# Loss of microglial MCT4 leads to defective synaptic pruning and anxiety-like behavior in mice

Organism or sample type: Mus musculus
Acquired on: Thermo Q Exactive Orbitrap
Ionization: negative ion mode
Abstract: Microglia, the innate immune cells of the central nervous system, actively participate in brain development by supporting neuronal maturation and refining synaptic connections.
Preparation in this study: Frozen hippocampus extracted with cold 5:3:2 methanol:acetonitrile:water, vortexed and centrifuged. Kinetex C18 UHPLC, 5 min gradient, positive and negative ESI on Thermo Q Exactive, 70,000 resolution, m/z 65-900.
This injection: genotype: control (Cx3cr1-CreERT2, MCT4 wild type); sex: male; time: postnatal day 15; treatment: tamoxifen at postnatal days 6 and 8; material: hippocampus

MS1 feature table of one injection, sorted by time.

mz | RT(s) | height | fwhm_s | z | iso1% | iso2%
299.099 | 3 | 2.7e3 | 7 | - | - | -
91.029 | 4 | 7.6e4 | 3 | - | - | -
132.019 | 4 | 3.3e3 | 3 | - | - | -
206.979 | 4 | 2.8e3 | 9 | - | - | -
307.907 | 5 | 3.1e3 | 4 | - | - | -
94.977 | 5 | 2.2e4 | 2 | - | - | -
169.122 | 5 | 3.4e3 | 23 | - | - | -
99.005 | 6 | 5.5e4 | 2 | - | - | -
274.883 | 6 | 3.8e3 | 10 | - | - | -
121.003 | 6 | 3.2e3 | 2 | - | - | -
184.895 | 7 | 3.4e3 | 13 | - | - | -
95.979 | 7 | 7.0e4 | 28 | - | - | -
139.039 | 7 | 3.8e3 | 11 | - | - | -
200.892 | 7 | 3.2e3 | 6 | - | - | -
214.939 | 7 | 3.1e3 | 4 | - | - | -
124.006 | 7 | 3.0e3 | 3 | - | - | -
116.958 | 7 | 2.8e3 | 4 | - | - | -
293.891 | 8 | 3.5e3 | 12 | - | - | -
91.029 | 8 | 7.0e4 | 17 | - | - | -
76.968 | 8 | 6.7e4 | 11 | - | - | -
178.971 | 8 | 3.9e3 | 28 | - | - | -
194.988 | 8 | 3.3e3 | 11 | - | - | -
116.923 | 9 | 7.2e3 | 15 | - | - | -
159.040 | 9 | 3.7e3 | 7 | - | - | -
143.020 | 9 | 3.6e3 | 11 | - | - | -
168.027 | 9 | 3.3e3 | 7 | - | - | -
100.932 | 9 | 2.8e3 | 8 | - | - | -
172.141 | 9 | 3.0e3 | 4 | - | - | -
352.856 | 10 | 2.7e3 | 7 | - | - | -
184.072 | 10 | 3.5e3 | 4 | - | - | -
116.971 | 12 | 3.1e3 | 10 | - | - | -
162.102 | 12 | 4.4e3 | 27 | - | - | -
115.002 | 12 | 3.7e3 | 12 | - | - | -
123.030 | 12 | 3.3e3 | 4 | - | - | -
241.217 | 12 | 3.0e3 | 5 | - | - | -
233.867 | 12 | 2.8e3 | 11 | - | - | -
146.965 | 12 | 2.7e3 | 4 | - | - | -
99.005 | 13 | 6.2e4 | 19 | - | - | -
142.974 | 13 | 4.3e3 | 22 | - | - | -
113.987 | 13 | 4.2e3 | 25 | - | - | -
157.050 | 13 | 3.5e3 | 17 | - | - | -
137.023 | 13 | 3.2e3 | 25 | - | - | -
157.068 | 13 | 3.2e3 | 9 | - | - | -
142.978 | 13 | 3.0e3 | 12 | - | - | -
299.098 | 14 | 2.9e3 | 10 | - | - | -
194.056 | 14 | 2.8e3 | 8 | - | - | -
151.039 | 14 | 3.5e3 | 20 | - | - | -
278.908 | 14 | 3.3e3 | 27 | - | - | -
182.056 | 14 | 3.1e3 | 7 | - | - | -
114.055 | 15 | 3.4e3 | 7 | - | - | -
175.995 | 15 | 3.2e3 | 5 | - | - | -
154.050 | 15 | 3.1e3 | 4 | - | - | -
165.040 | 15 | 3.5e3 | 9 | - | - | -
212.936 | 15 | 3.3e3 | 16 | - | - | -
96.044 | 15 | 3.3e3 | 4 | - | - | -
238.912 | 15 | 3.1e3 | 11 | - | - | -
244.906 | 15 | 3.0e3 | 6 | - | - | -
130.982 | 15 | 2.9e3 | 3 | - | - | -
178.948 | 16 | 3.3e3 | 5 | - | - | -
137.054 | 16 | 2.9e3 | 4 | - | - | -
162.954 | 18 | 3.5e3 | 23 | - | - | -
150.001 | 18 | 2.8e3 | 4 | - | - | -
235.100 | 19 | 3.1e3 | 16 | - | - | -
265.896 | 19 | 3.0e3 | 5 | - | - | -
208.949 | 19 | 2.8e3 | 5 | - | - | -
76.968 | 19 | 6.2e4 | 15 | - | - | -
146.922 | 19 | 4.2e3 | 21 | - | - | -
125.023 | 19 | 3.5e3 | 15 | - | - | -
311.013 | 19 | 3.4e3 | 12 | - | - | -
151.061 | 19 | 3.3e3 | 10 | - | - | -
168.040 | 19 | 3.0e3 | 5 | - | - | -
115.001 | 19 | 3.0e3 | 4 | - | - | -
166.956 | 19 | 2.8e3 | 5 | - | - | -
119.961 | 19 | 2.8e3 | 4 | - | - | -
116.931 | 20 | 6.8e3 | 21 | - | - | -
182.056 | 20 | 3.8e3 | 8 | - | - | -
288.947 | 20 | 3.4e3 | 13 | - | - | -
204.903 | 20 | 2.9e3 | 4 | - | - | -
200.910 | 20 | 2.8e3 | 9 | - | - | -
144.110 | 20 | 4.2e3 | 28 | - | - | -
186.899 | 21 | 4.6e3 | 18 | - | - | -
192.928 | 21 | 4.0e3 | 28 | - | - | -
115.002 | 21 | 3.3e3 | 6 | - | - | -
274.883 | 22 | 4.9e3 | 16 | - | - | -
241.217 | 22 | 3.7e3 | 5 | - | - | -
173.081 | 22 | 3.1e3 | 8 | - | - | -
146.965 | 22 | 2.7e3 | 9 | - | - | -
171.019 | 22 | 4.6e3 | 23 | - | - | -
134.938 | 22 | 4.5e3 | 28 | - | - | -
100.932 | 23 | 4.1e3 | 8 | - | - | -
93.945 | 23 | 4.0e3 | 28 | - | - | -
299.098 | 23 | 3.2e3 | 4 | - | - | -
171.923 | 23 | 2.9e3 | 7 | - | - | -
116.923 | 23 | 7.4e3 | 20 | - | - | -
114.055 | 23 | 3.0e3 | 3 | - | - | -
158.949 | 23 | 2.9e3 | 6 | - | - | -
134.972 | 24 | 7.0e4 | 8 | - | - | -
293.891 | 24 | 3.1e3 | 10 | - | - | -
143.914 | 24 | 3.0e3 | 12 | - | - | -
214.948 | 24 | 4.5e3 | 11 | - | - | -
